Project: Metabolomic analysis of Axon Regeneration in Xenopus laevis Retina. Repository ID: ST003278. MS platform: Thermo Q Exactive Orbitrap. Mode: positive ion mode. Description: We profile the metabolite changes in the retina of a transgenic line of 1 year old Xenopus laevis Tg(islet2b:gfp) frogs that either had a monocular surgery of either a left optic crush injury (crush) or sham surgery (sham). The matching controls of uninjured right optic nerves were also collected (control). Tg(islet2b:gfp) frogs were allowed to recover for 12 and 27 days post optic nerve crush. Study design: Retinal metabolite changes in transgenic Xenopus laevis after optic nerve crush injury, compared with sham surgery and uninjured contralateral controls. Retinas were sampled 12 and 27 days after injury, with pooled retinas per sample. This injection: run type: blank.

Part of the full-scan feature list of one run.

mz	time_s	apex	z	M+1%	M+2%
341.266	211	6.4e4	-	-	-
271.151	211	5.7e4	-	-	-
91.055	211	4.7e4	-	-	-
279.084	212	2.4e5	-	-	-
142.142	212	1.4e5	-	-	-
186.185	212	7.5e4	-	-	-
279.566	212	6.7e4	-	-	-
255.156	212	6.6e4	-	-	-
587.116	212	5.8e4	-	-	-
621.439	212	5.6e4	-	-	-
299.269	212	5.4e4	-	-	-
316.320	214	2.3e5	1	24	-
330.300	214	8.0e4	-	-	-
129.139	214	6.3e4	-	-	-
257.178	214	5.0e4	-	-	-
131.064	214	4.7e4	-	-	-
305.268	215	5.7e4	-	-	-
226.075	217	4.1e5	-	-	-
80.050	217	2.7e5	-	-	-
101.108	217	2.7e5	-	-	-
99.056	217	1.4e5	-	-	-
74.090	217	7.7e4	-	-	-
376.182	217	7.1e4	-	-	-
404.373	217	5.2e4	-	-	-
264.195	217	3.9e4	-	-	-
224.088	219	3.3e5	-	-	-
153.138	219	2.0e5	-	-	-
357.347	219	8.0e4	-	-	-
101.109	219	7.9e4	-	-	-
365.177	219	5.4e4	-	-	-
417.208	219	5.2e4	-	-	-
213.152	219	4.6e4	-	-	-
195.149	220	5.4e5	-	-	-
350.289	221	1.6e5	-	-	-
210.160	221	1.6e5	-	-	-
166.122	221	1.4e5	-	-	-
128.143	221	9.7e4	-	-	-
127.087	221	8.3e4	-	-	-
335.245	221	7.5e4	-	-	-
363.276	221	6.5e4	-	-	-
136.087	221	6.3e4	-	-	-
169.046	221	6.1e4	-	-	-
134.073	221	6.0e4	-	-	-
128.126	221	5.6e4	-	-	-
157.133	223	7.7e4	-	-	-
126.128	223	7.5e4	-	-	-
116.144	223	5.3e4	-	-	-
114.091	224	3.2e5	-	-	-
171.149	224	2.7e5	-	-	-
91.114	224	1.0e5	-	-	-
88.095	224	9.8e4	-	-	-
85.040	224	8.2e4	-	-	-
191.127	224	7.1e4	-	-	-
240.231	224	6.8e4	-	-	-
179.118	224	6.1e4	-	-	-
192.061	225	2.0e5	-	-	-
338.253	225	8.7e4	-	-	-
113.071	225	8.3e4	-	-	-
574.910	225	7.8e4	-	-	-
225.159	225	7.8e4	-	-	-
184.062	225	7.0e4	-	-	-
301.275	225	5.9e4	-	-	-
249.169	225	5.4e4	-	-	-
218.081	225	4.8e4	-	-	-
199.001	226	3.9e5	-	-	-
278.232	226	1.9e5	-	-	-
578.905	226	1.8e5	-	-	-
294.227	226	1.6e5	-	-	-
200.996	226	1.4e5	-	-	-
303.291	226	1.3e5	-	-	-
389.177	226	1.2e5	-	-	-
375.161	226	1.2e5	-	-	-
226.128	226	9.2e4	-	-	-
180.159	226	8.6e4	-	-	-
554.905	226	8.2e4	-	-	-
236.185	226	7.8e4	-	-	-
240.027	226	7.7e4	-	-	-
152.118	226	7.1e4	-	-	-
210.072	226	7.1e4	-	-	-
448.362	226	6.6e4	-	-	-
223.014	226	6.4e4	-	-	-
373.146	226	6.3e4	-	-	-
152.983	226	5.3e4	-	-	-
143.019	226	5.1e4	-	-	-
428.336	226	5.0e4	-	-	-
180.102	226	4.5e4	-	-	-
225.189	226	3.8e4	-	-	-
202.056	228	1.8e5	-	-	-
156.121	228	7.2e4	-	-	-
278.268	228	6.0e4	-	-	-
189.061	228	5.9e4	-	-	-
150.091	228	5.3e4	-	-	-
224.175	228	5.2e4	-	-	-
168.052	228	5.1e4	-	-	-
208.154	229	1.7e5	-	-	-
110.060	229	6.6e4	-	-	-
252.144	229	5.8e4	-	-	-
98.043	230	1.7e5	-	-	-
159.113	230	1.4e5	-	-	-
143.118	232	5.0e5	-	-	-
74.097	232	2.9e5	-	-	-
100.114	232	1.8e5	-	-	-
158.117	232	1.6e5	-	-	-
83.086	232	1.5e5	-	-	-
156.138	232	1.4e5	-	-	-
380.177	232	1.4e5	-	-	-
196.144	232	1.3e5	-	-	-
191.154	232	1.0e5	-	-	-
315.264	232	9.2e4	-	-	-
74.104	232	7.7e4	-	-	-
131.118	232	7.5e4	-	-	-
182.081	232	7.3e4	-	-	-
74.090	232	6.8e4	-	-	-
152.107	232	6.7e4	-	-	-
197.165	232	5.8e4	-	-	-
164.092	232	5.0e4	-	-	-
328.142	232	4.8e4	-	-	-
197.209	232	4.1e4	-	-	-
151.096	233	1.9e5	-	-	-
152.128	233	1.3e5	-	-	-
343.295	233	1.1e5	-	-	-
178.122	233	9.3e4	-	-	-
279.084	233	8.7e4	-	-	-
215.983	233	8.7e4	-	-	-
163.133	233	5.7e4	-	-	-
230.087	233	4.3e4	-	-	-
70.066	234	6.2e4	-	-	-
73.077	235	9.7e4	-	-	-
108.081	235	7.2e4	-	-	-
264.195	235	3.9e4	-	-	-
85.061	235	3.7e4	-	-	-
99.092	238	1.9e5	-	-	-
153.102	238	8.4e4	-	-	-
324.237	238	6.3e4	-	-	-
190.107	238	4.5e4	-	-	-
180.174	238	3.9e4	-	-	-
242.052	238	3.7e4	-	-	-
310.258	238	3.6e4	-	-	-
317.279	239	5.4e4	-	-	-
90.055	239	4.4e4	-	-	-
391.193	240	5.6e4	-	-	-
394.352	240	4.3e4	-	-	-
665.465	240	4.0e4	-	-	-
144.113	240	4.0e4	-	-	-
112.095	242	1.8e5	-	-	-
115.087	242	1.2e5	-	-	-
94.066	242	7.6e4	-	-	-
177.138	242	5.0e4	-	-	-
98.072	242	3.9e4	-	-	-
182.129	243	1.9e5	-	-	-
396.208	243	1.3e5	-	-	-
87.056	243	1.2e5	-	-	-
98.080	243	9.5e4	-	-	-
240.027	243	7.0e4	-	-	-
279.070	243	4.5e4	-	-	-
279.084	243	4.2e4	-	-	-
86.061	244	5.7e4	-	-	-
80.037	244	5.0e4	-	-	-
98.097	245	7.7e4	-	-	-
128.118	245	7.0e4	-	-	-
114.104	245	6.5e4	-	-	-
142.105	245	5.0e4	-	-	-
74.100	246	8.1e4	-	-	-
105.045	246	3.7e4	-	-	-
101.071	247	3.2e5	-	-	-
292.124	247	1.5e5	-	-	-
115.050	247	6.2e4	-	-	-
268.079	247	5.2e4	-	-	-
227.188	248	3.9e4	-	-	-
97.064	248	3.5e4	-	-	-
170.129	249	1.4e5	-	-	-
160.133	249	1.0e5	-	-	-
202.180	249	9.9e4	-	-	-
214.149	249	7.7e4	-	-	-
164.092	249	5.8e4	-	-	-
113.110	249	5.7e4	-	-	-
137.107	249	5.5e4	-	-	-
96.028	249	3.7e4	-	-	-
212.152	251	1.8e5	-	-	-
155.154	251	5.3e4	-	-	-
232.115	252	1.6e5	-	-	-
95.062	252	7.6e4	-	-	-
95.063	252	4.0e4	-	-	-
252.144	253	4.3e4	-	-	-
136.076	253	3.7e4	-	-	-
123.100	254	3.9e4	-	-	-
117.114	255	3.6e5	-	-	-
130.123	255	1.4e5	-	-	-
114.104	255	6.9e4	-	-	-
141.102	256	4.7e5	-	-	-
139.086	256	1.2e5	-	-	-
83.068	256	1.2e5	-	-	-
171.113	256	1.1e5	-	-	-
197.165	256	3.6e4	-	-	-
254.159	257	3.9e5	1	11	-
124.024	257	2.5e5	-	-	-
335.130	257	1.7e5	-	-	-
83.068	257	1.1e5	-	-	-
81.047	257	8.5e4	-	-	-
123.092	257	7.9e4	-	-	-
